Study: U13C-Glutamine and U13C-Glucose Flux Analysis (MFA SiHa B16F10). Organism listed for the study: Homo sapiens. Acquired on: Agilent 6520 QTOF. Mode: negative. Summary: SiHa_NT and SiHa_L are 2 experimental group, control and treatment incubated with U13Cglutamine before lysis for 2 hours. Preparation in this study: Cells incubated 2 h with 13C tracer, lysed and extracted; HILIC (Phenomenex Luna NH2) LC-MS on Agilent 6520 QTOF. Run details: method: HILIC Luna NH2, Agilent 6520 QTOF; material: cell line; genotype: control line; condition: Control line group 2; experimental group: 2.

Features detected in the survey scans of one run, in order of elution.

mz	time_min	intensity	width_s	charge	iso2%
333.101	9.32	1.3e3	35	-	-
306.071	9.32	1.0e3	16	-	-
417.070	9.33	1.4e3	14	-	-
306.066	9.33	1.1e3	27	-	-
347.088	9.35	2.8e3	86	-	-
793.557	9.35	1.1e3	14	-	-
289.058	9.37	1.5e3	27	-	-
257.920	9.37	1.5e3	7	-	-
793.564	9.37	1.1e3	34	-	-
814.559	9.38	2.9e3	85	-	-
806.580	9.38	1.6e3	86	-	-
217.066	9.40	1.7e3	28	-	-
255.096	9.40	1.3e3	35	-	-
367.028	9.42	1.3e3	5	-	-
115.020	9.42	1.2e3	11	-	-
312.101	9.42	1.1e3	5	-	-
175.085	9.43	3.6e3	48	-	-
343.098	9.43	1.3e3	9	-	-
317.095	9.45	1.4e3	21	-	-
157.120	9.45	1.3e3	26	-	-
636.205	9.47	1.2e3	8	-	-
364.126	9.48	1.2e3	20	-	-
202.049	9.48	1.1e3	10	-	-
286.102	9.50	1.6e3	47	-	-
297.028	9.50	1.3e3	14	-	-
250.040	9.50	1.3e3	6	-	-
444.139	9.52	1.8e3	6	-	-
242.078	9.52	1.5e3	20	-	-
390.123	9.52	1.4e3	8	-	-
147.065	9.52	1.0e3	9	-	-
309.084	9.53	1.8e3	44	-	-
816.568	9.53	1.0e3	56	-	-
367.025	9.53	1.0e3	18	-	-
808.569	9.55	1.7e3	98	-	-
422.110	9.55	1.4e3	29	-	-
423.092	9.55	1.2e3	26	-	-
571.499	9.55	1.1e3	14	-	-
276.048	9.57	2.1e3	41	-	-
192.061	9.57	1.1e3	28	-	-
792.557	9.58	2.2e3	78	-	-
846.552	9.58	1.1e3	44	-	-
210.932	9.60	2.2e3	6	-	-
444.135	9.60	1.7e3	19	-	-
187.107	9.60	1.3e3	26	-	-
416.139	9.60	1.2e3	13	-	-
445.180	9.60	1.0e3	16	-	-
380.907	9.60	1.0e3	13	-	-
217.029	9.62	1.8e3	42	-	-
431.174	9.62	1.2e3	20	-	-
798.568	9.63	1.0e3	69	1	-
415.169	9.65	1.5e3	26	-	-
272.985	9.65	1.2e3	37	-	-
811.570	9.65	1.0e3	43	-	-
417.073	9.67	1.4e3	37	-	-
246.054	9.68	1.1e3	21	-	-
359.110	9.68	1.1e3	5	-	-
315.107	9.68	1.0e3	15	-	-
422.116	9.70	1.4e3	15	-	-
762.528	9.70	1.4e3	60	-	-
374.133	9.70	1.1e3	4	-	-
332.096	9.72	1.7e3	13	-	-
311.910	9.72	1.6e3	29	-	-
373.128	9.72	1.2e3	21	-	-
793.561	9.72	1.1e3	36	-	-
132.011	9.73	2.1e3	47	-	-
215.066	9.75	2.2e3	11	-	-
329.921	9.75	1.8e3	25	-	-
402.135	9.75	1.1e3	38	-	-
218.084	9.77	2.6e3	8	-	-
263.052	9.78	2.9e3	63	1	-
369.239	9.78	2.8e3	98	-	-
193.058	9.78	2.3e3	31	-	-
464.299	9.78	2.0e3	42	-	-
115.023	9.78	1.5e3	6	-	-
431.170	9.78	1.4e3	7	-	-
391.284	9.78	1.0e3	12	-	-
391.289	9.80	1.1e3	21	-	-
434.892	9.80	1.1e3	25	-	-
198.952	9.82	3.5e3	27	-	-
250.044	9.82	1.3e3	19	-	-
374.140	9.82	1.3e3	16	-	-
401.002	9.82	1.2e3	37	-	-
329.920	9.83	2.1e3	18	-	-
300.035	9.83	2.0e3	25	-	-
316.065	9.83	1.5e3	27	-	-
271.157	9.83	1.4e3	26	-	-
356.993	9.83	1.3e3	24	-	-
271.100	9.83	1.1e3	19	-	-
317.095	9.85	1.7e3	21	-	-
373.121	9.85	1.3e3	17	-	-
365.027	9.85	1.1e3	58	-	-
290.068	9.87	1.4e3	21	-	-
303.078	9.87	1.4e3	34	-	-
289.064	9.87	1.3e3	23	-	-
195.032	9.87	1.0e3	31	-	-
276.931	9.88	2.7e3	37	-	-
380.905	9.88	1.7e3	31	-	-
314.904	9.90	2.9e3	33	-	-
207.070	9.90	2.7e3	9	-	-
260.918	9.90	2.0e3	35	-	-
